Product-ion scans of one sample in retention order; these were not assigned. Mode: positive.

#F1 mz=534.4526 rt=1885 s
<mz_array>186.101 384.159 385.254 417.036 436.896 449.205 452.987 474.157 475.140 476.414 477.221 492.400 493.080 516.367 517.313 518.333 525.654 528.548</mz_array>
<intensity_array>36 15 48 16 15 45 34 29 44 54 38 20 17 67 100 21 14 18</intensity_array>

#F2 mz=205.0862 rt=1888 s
<mz_array>123.947 205.086</mz_array>
<intensity_array>12 100</intensity_array>

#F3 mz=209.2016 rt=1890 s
<mz_array>100.122 124.088 139.162 149.028 152.144 153.201 166.154 167.035 182.156 191.072 192.097</mz_array>
<intensity_array>19 16 53 100 35 12 8 45 84 75 25</intensity_array>

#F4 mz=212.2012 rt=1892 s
<mz_array>72.103 100.114 123.104 126.117 127.095 140.175 152.141 154.168 169.205 170.194 171.101 194.205 195.217</mz_array>
<intensity_array>100 80 26 16 9 5 59 32 9 17 5 24 27</intensity_array>

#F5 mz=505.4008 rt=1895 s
<mz_array>299.335 320.110 387.302 407.241 420.206 421.060 423.108 443.505 445.124 446.094 447.260 448.175 463.379 469.220 487.417 488.397 496.897 497.504</mz_array>
<intensity_array>6 12 6 5 10 13 6 6 23 15 26 6 11 11 30 36 100 41</intensity_array>

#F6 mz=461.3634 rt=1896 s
<mz_array>83.105 85.114 99.057 113.085 141.136 149.088 155.096 289.087 303.102 307.182 321.156 401.151 403.292 443.365 452.897</mz_array>
<intensity_array>8 38 42 7 84 11 61 100 90 41 33 9 7 9 9</intensity_array>

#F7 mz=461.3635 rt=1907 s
<mz_array>83.089 85.120 99.073 141.100 149.003 155.156 289.145 303.103 307.152 321.195 401.074 403.181 443.259 444.237 452.915</mz_array>
<intensity_array>10 42 47 95 11 70 100 95 44 35 7 10 9 4 4</intensity_array>

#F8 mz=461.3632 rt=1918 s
<mz_array>85.064 99.127 113.134 141.050 148.952 155.131 288.079 289.160 303.039 307.124 321.149 401.175 403.187 443.310 452.890</mz_array>
<intensity_array>41 42 10 85 12 68 5 100 100 37 34 10 8 10 6</intensity_array>

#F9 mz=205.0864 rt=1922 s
<mz_array>131.978 205.087</mz_array>
<intensity_array>19 100</intensity_array>

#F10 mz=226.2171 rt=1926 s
<mz_array>86.100 100.091 123.084 126.130 127.149 140.117 141.184 150.094 166.096 167.149 184.109 185.060 208.093 209.219</mz_array>
<intensity_array>85 77 19 4 6 10 58 12 100 56 8 4 30 12</intensity_array>

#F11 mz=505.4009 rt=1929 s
<mz_array>253.177 320.097 371.132 373.167 387.173 388.225 420.445 423.082 431.254 441.671 445.139 446.208 447.237 448.262 487.390 488.285 496.898 497.529</mz_array>
<intensity_array>6 7 8 6 6 9 10 5 6 6 20 11 35 9 39 28 100 72</intensity_array>

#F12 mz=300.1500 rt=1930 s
<mz_array>152.062 215.047 217.031 232.030 240.142 242.307 243.207 254.273 255.263 281.204 282.104 283.220</mz_array>
<intensity_array>10 10 5 9 48 5 18 17 18 6 43 100</intensity_array>

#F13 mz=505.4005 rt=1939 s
<mz_array>320.140 329.143 371.187 387.219 404.698 420.098 423.985 445.097 447.231 448.060 459.427 463.272 469.361 486.844 487.465 488.324 496.830 497.461</mz_array>
<intensity_array>7 8 8 6 6 14 6 28 22 12 7 5 8 9 35 23 100 45</intensity_array>

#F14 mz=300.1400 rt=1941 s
<mz_array>118.990 123.100 167.958 195.209 203.084 206.077 215.945 232.162 240.080 241.197 245.125 251.942 259.281 282.108 283.156 285.349</mz_array>
<intensity_array>12 7 15 6 12 7 8 6 92 19 17 10 8 22 100 22</intensity_array>

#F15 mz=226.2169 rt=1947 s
<mz_array>72.091 100.139 123.108 126.110 140.181 141.141 166.082 167.211 168.220 169.140 184.200 208.259 209.251</mz_array>
<intensity_array>12 88 15 5 14 52 100 71 31 14 9 37 16</intensity_array>

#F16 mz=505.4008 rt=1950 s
<mz_array>387.234 389.145 420.157 421.027 423.246 436.909 445.136 446.293 447.243 461.198 469.162 487.276 488.337 497.103</mz_array>
<intensity_array>8 5 9 11 6 6 14 13 15 4 7 24 22 100</intensity_array>

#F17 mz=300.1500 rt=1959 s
<mz_array>118.840 137.038 169.952 170.997 179.090 200.137 212.171 213.248 215.101 218.258 219.026 240.143 242.141 245.105 255.144 264.144 277.088 283.125</mz_array>
<intensity_array>6 9 16 7 17 25 8 9 10 10 20 33 100 85 6 15 19 80</intensity_array>

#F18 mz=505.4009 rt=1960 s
<mz_array>387.110 389.182 415.043 419.957 421.060 443.321 445.296 446.262 447.153 448.097 463.758 465.210 469.201 470.144 487.445 488.333 497.004 505.406</mz_array>
<intensity_array>5 5 6 13 9 5 16 8 25 7 9 5 6 8 34 20 100 91</intensity_array>

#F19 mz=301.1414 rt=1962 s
<mz_array>106.065</mz_array>
<intensity_array>100</intensity_array>

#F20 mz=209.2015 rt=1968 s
<mz_array>124.116 139.025 148.952 152.141 153.155 167.078 191.057 192.182</mz_array>
<intensity_array>13 56 93 28 11 40 100 18</intensity_array>

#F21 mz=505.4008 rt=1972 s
<mz_array>253.021 320.131 379.709 387.155 399.137 420.095 421.030 423.226 445.207 445.891 447.128 448.257 463.342 464.210 487.372 488.413 496.913 497.529</mz_array>
<intensity_array>7 5 5 13 5 13 8 6 27 8 22 8 7 5 38 19 100 50</intensity_array>

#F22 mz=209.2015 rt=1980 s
<mz_array>138.104 139.099 149.045 151.110 153.200 163.127 167.033 168.160 182.210 191.017</mz_array>
<intensity_array>5 44 89 5 14 5 65 6 74 100</intensity_array>

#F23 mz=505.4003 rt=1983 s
<mz_array>320.175 387.358 388.264 389.239 405.171 421.062 423.147 445.091 446.093 447.131 463.107 464.296 469.355 487.445 488.388 496.863 497.498 505.401</mz_array>
<intensity_array>7 6 8 5 5 5 10 16 13 22 6 8 8 33 21 71 34 100</intensity_array>

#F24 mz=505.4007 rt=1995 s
<mz_array>320.101 370.940 387.145 417.231 419.935 420.998 423.031 445.188 446.199 447.058 469.275 487.359 488.226 497.001</mz_array>
<intensity_array>6 9 8 6 5 8 8 15 5 22 6 23 15 100</intensity_array>

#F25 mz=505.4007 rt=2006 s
<mz_array>320.099 370.716 387.034 419.935 420.946 423.231 445.293 446.077 447.149 448.194 460.852 469.163 487.429 488.339 489.195 496.976</mz_array>
<intensity_array>6 4 9 8 12 5 18 9 16 6 11 10 28 14 4 100</intensity_array>

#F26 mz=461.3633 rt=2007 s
<mz_array>85.087 113.090 141.120 148.981 155.092 289.051 303.060 307.145 321.148 401.248 403.181 443.241 452.729</mz_array>
<intensity_array>38 6 76 8 54 100 77 29 25 8 10 10 6</intensity_array>

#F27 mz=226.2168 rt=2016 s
<mz_array>86.098 100.113 123.093 127.119 141.133 150.137 166.105 167.186 168.190 169.092 184.080 208.103 209.138</mz_array>
<intensity_array>64 63 11 7 41 7 100 57 28 8 13 22 11</intensity_array>

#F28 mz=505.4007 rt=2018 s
<mz_array>253.102 320.067 390.006 420.072 421.063 436.889 445.101 447.158 461.502 463.244 469.295 487.347 488.264 497.095</mz_array>
<intensity_array>4 5 4 10 6 5 13 19 4 6 6 19 23 100</intensity_array>

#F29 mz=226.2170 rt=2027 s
<mz_array>86.099 99.116 100.122 123.154 127.136 165.132 166.069 167.165 168.163 180.173 208.190 209.221</mz_array>
<intensity_array>68 5 81 15 6 5 100 49 22 6 29 10</intensity_array>

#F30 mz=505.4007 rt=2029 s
<mz_array>253.043 319.032 320.135 329.218 389.220 419.892 420.825 423.134 444.678 445.301 446.044 447.119 461.213 469.262 487.447 488.409 497.024 499.012</mz_array>
<intensity_array>10 7 8 5 6 9 5 8 6 14 9 25 5 8 36 16 100 5</intensity_array>

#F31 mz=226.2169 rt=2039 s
<mz_array>86.090 100.098 140.183 141.079 150.161 166.067 167.152 168.174 169.176 180.230 184.175 185.087 208.203 209.192</mz_array>
<intensity_array>79 78 10 53 10 100 67 27 14 6 6 4 18 13</intensity_array>

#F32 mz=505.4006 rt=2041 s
<mz_array>320.104 375.249 387.151 389.195 420.135 421.020 423.150 431.274 445.285 446.038 447.219 448.158 469.157 487.349 488.423 495.942 497.005</mz_array>
<intensity_array>8 5 10 4 12 6 4 5 11 7 22 7 6 29 20 4 100</intensity_array>

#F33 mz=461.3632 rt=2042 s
<mz_array>85.107 99.088 141.115 149.013 155.112 289.108 303.113 307.151 321.231 401.233 403.237 443.274 452.968</mz_array>
<intensity_array>36 41 76 10 59 100 82 39 35 5 11 10 6</intensity_array>

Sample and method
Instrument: LTQ Velos ETD
Method: LC-MS/MS lipidomics, positive mode
Run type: pooled QC
Study: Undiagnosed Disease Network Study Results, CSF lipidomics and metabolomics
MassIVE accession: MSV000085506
